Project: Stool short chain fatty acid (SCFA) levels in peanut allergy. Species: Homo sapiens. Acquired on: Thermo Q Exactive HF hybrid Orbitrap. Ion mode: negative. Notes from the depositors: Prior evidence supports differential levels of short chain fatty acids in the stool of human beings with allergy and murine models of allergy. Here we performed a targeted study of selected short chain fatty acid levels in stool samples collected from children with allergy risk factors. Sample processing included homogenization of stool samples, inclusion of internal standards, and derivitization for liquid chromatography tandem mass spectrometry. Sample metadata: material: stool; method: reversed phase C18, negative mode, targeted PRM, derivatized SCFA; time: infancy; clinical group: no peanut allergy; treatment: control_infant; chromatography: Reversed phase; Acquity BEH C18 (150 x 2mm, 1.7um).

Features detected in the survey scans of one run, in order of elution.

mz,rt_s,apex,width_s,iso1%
199.899,268,2.1e4,3,-
189.858,268,1.0e4,45,-
166.014,268,8.0e3,2,-
394.842,268,6.7e3,5,-
308.917,268,6.7e3,5,-
396.882,268,6.0e3,3,-
165.019,268,8.4e3,18,-
301.031,268,8.1e3,44,-
209.929,268,6.9e3,8,-
294.915,268,6.6e3,3,-
166.943,268,6.5e3,7,-
164.895,268,6.3e3,3,-
339.912,268,1.1e4,7,-
353.857,268,8.9e3,5,-
359.853,268,8.6e3,12,-
199.921,268,8.0e3,3,-
234.955,268,8.0e3,3,-
281.855,268,5.2e3,2,-
489.830,268,9.3e3,22,-
287.919,268,7.5e3,10,-
278.822,268,5.9e3,3,-
190.975,269,9.8e3,10,-
235.991,269,2.3e4,5,-
174.997,269,2.3e4,5,-
168.906,269,1.2e4,4,-
181.016,269,1.0e4,5,-
243.011,269,5.9e3,3,-
224.913,269,1.8e4,60,-
226.928,269,1.6e4,82,-
199.058,269,1.2e4,44,-
207.984,269,1.2e4,5,-
407.873,269,1.1e4,8,-
283.930,269,1.0e4,30,-
363.870,269,9.8e3,62,-
354.958,269,9.7e3,36,-
198.885,269,8.4e3,3,-
256.937,269,7.1e3,3,-
161.925,269,6.9e3,2,-
483.855,269,6.5e3,3,-
177.940,269,6.2e3,2,-
187.134,269,5.1e3,3,-
388.892,270,1.4e4,34,-
174.933,270,8.2e3,30,-
266.910,270,7.6e3,2,-
237.908,270,7.4e3,4,-
156.915,270,7.3e3,3,-
244.940,270,7.0e3,4,-
406.847,270,6.7e3,2,-
236.912,270,6.0e3,3,-
277.937,270,1.3e4,40,-
351.901,270,1.1e4,57,-
225.008,270,1.1e4,3,-
277.907,270,5.8e3,4,-
201.895,270,5.9e3,4,-
171.986,270,5.2e3,4,-
222.984,270,1.7e4,72,-
289.024,270,1.2e4,3,-
180.812,270,1.1e4,9,-
199.022,270,7.3e3,17,-
203.844,270,7.2e3,4,-
159.859,270,7.0e3,12,-
378.846,270,5.6e3,3,-
189.053,271,9.4e3,30,-
226.901,271,8.0e3,15,-
363.876,271,7.1e3,4,-
294.915,271,5.3e3,1,-
234.955,271,6.5e3,10,-
162.933,271,5.8e3,2,-
168.905,271,1.3e4,2,-
354.896,271,8.6e3,10,-
353.856,271,9.8e3,5,-
293.061,272,1.0e4,4,-
363.889,272,9.2e3,31,-
261.920,272,6.9e3,3,-
230.977,272,6.6e3,6,-
223.918,272,6.3e3,1,-
239.015,272,5.7e3,2,-
204.966,272,1.6e4,91,-
366.888,272,1.0e4,37,-
384.863,272,8.8e3,14,-
199.921,272,6.8e3,7,-
154.898,272,6.7e3,8,-
401.883,272,5.8e3,6,-
153.055,272,5.1e3,2,-
219.931,272,1.9e4,44,-
228.979,272,1.4e4,34,-
379.922,272,8.1e3,3,-
186.934,272,7.6e3,14,-
180.813,272,7.4e3,4,-
245.947,272,6.3e3,4,-
155.993,272,6.1e3,4,-
274.961,273,1.1e4,72,-
437.815,273,8.5e3,14,-
325.907,273,7.6e3,8,-
325.863,273,7.4e3,12,-
365.815,273,7.3e3,9,-
198.885,273,7.2e3,4,-
192.890,273,6.5e3,3,-
183.027,273,5.9e3,3,-
216.967,273,1.8e4,60,-
178.994,273,9.0e3,25,-
306.859,273,6.7e3,4,-
396.882,273,6.7e3,3,-
168.906,274,1.3e4,2,-
288.937,274,8.5e3,24,-
453.822,274,7.4e3,8,-
155.873,274,7.0e3,18,-
357.858,274,6.9e3,5,-
355.894,274,6.9e3,6,-
332.923,274,6.7e3,7,-
353.858,274,6.5e3,2,-
182.945,274,6.4e3,8,-
172.982,274,1.5e4,51,-
276.922,274,8.8e3,5,-
182.988,274,7.6e3,23,-
256.937,274,7.2e3,6,-
363.894,274,6.0e3,3,-
180.041,274,5.9e3,6,-
161.893,274,5.3e3,3,-
286.970,274,2.0e4,50,-
232.998,274,9.6e3,28,-
289.891,274,8.2e3,6,-
215.926,274,6.1e3,7,-
152.046,274,5.7e3,4,-
207.984,275,1.0e4,6,-
181.016,275,1.0e4,5,-
168.905,275,9.8e3,3,-
417.926,275,7.6e3,5,-
292.069,275,1.6e4,4,-
316.907,275,1.0e4,59,-
210.929,275,9.1e3,7,-
290.972,275,7.5e3,15,-
192.971,275,6.8e3,3,-
223.918,275,6.3e3,3,-
160.962,275,9.0e3,35,-
302.943,275,7.4e3,10,-
199.899,275,2.0e4,5,-
173.926,275,6.5e3,4,-
271.902,276,8.7e3,47,-
398.887,276,7.9e3,17,-
232.939,276,7.5e3,3,-
178.904,276,6.0e3,4,-
167.071,276,6.0e3,4,-
172.830,276,5.9e3,7,-
174.914,276,2.3e4,10,-
235.862,276,2.3e4,11,-
219.000,276,9.7e3,65,-
226.900,276,8.8e3,3,-
158.892,276,6.1e3,1,-
171.940,276,7.2e3,12,-
278.854,276,7.1e3,2,-
323.939,276,6.2e3,7,-
175.941,276,5.1e3,2,-
244.940,277,6.4e3,3,-
254.942,277,5.1e3,2,-
312.936,277,6.5e3,4,-
379.840,277,6.4e3,5,-
411.856,277,5.8e3,2,-
261.920,277,5.7e3,4,-
168.905,277,1.0e4,3,-
363.876,277,7.3e3,16,-
192.971,277,5.5e3,3,-
174.002,278,8.8e3,63,-
226.901,278,7.9e3,10,-
301.878,278,7.1e3,1,-
327.907,278,6.5e3,7,-
166.943,278,6.2e3,4,-
363.906,278,5.3e3,2,-
298.909,278,5.1e3,4,-
353.857,278,7.4e3,2,-
168.905,278,1.0e4,3,-
155.034,278,7.8e3,8,-
226.871,279,9.9e3,60,-
219.845,279,6.6e3,4,-
168.836,279,6.5e3,7,-
207.051,279,7.1e3,7,-
243.011,279,5.3e3,7,-
160.975,279,1.6e4,84,-
239.015,279,8.6e3,15,-
314.924,279,7.0e3,11,-
203.844,279,6.2e3,3,-
373.849,279,5.4e3,4,-
235.990,279,2.3e4,6,-
174.996,279,2.2e4,9,-
202.961,279,6.4e3,6,-
386.121,280,1.7e4,3,-
181.016,280,1.1e4,6,-
185.118,280,7.2e3,5,-
209.066,280,6.8e3,6,-
438.230,280,5.9e3,2,-
470.253,280,1.3e4,3,-
207.984,280,1.0e4,9,-
316.897,280,9.5e3,43,-
344.867,280,6.6e3,9,-
411.855,280,5.4e3,2,-
199.899,280,1.9e4,6,-
340.079,280,9.1e3,4,-
198.922,280,8.9e3,5,-
332.923,280,8.7e3,2,-
232.939,280,6.5e3,4,-
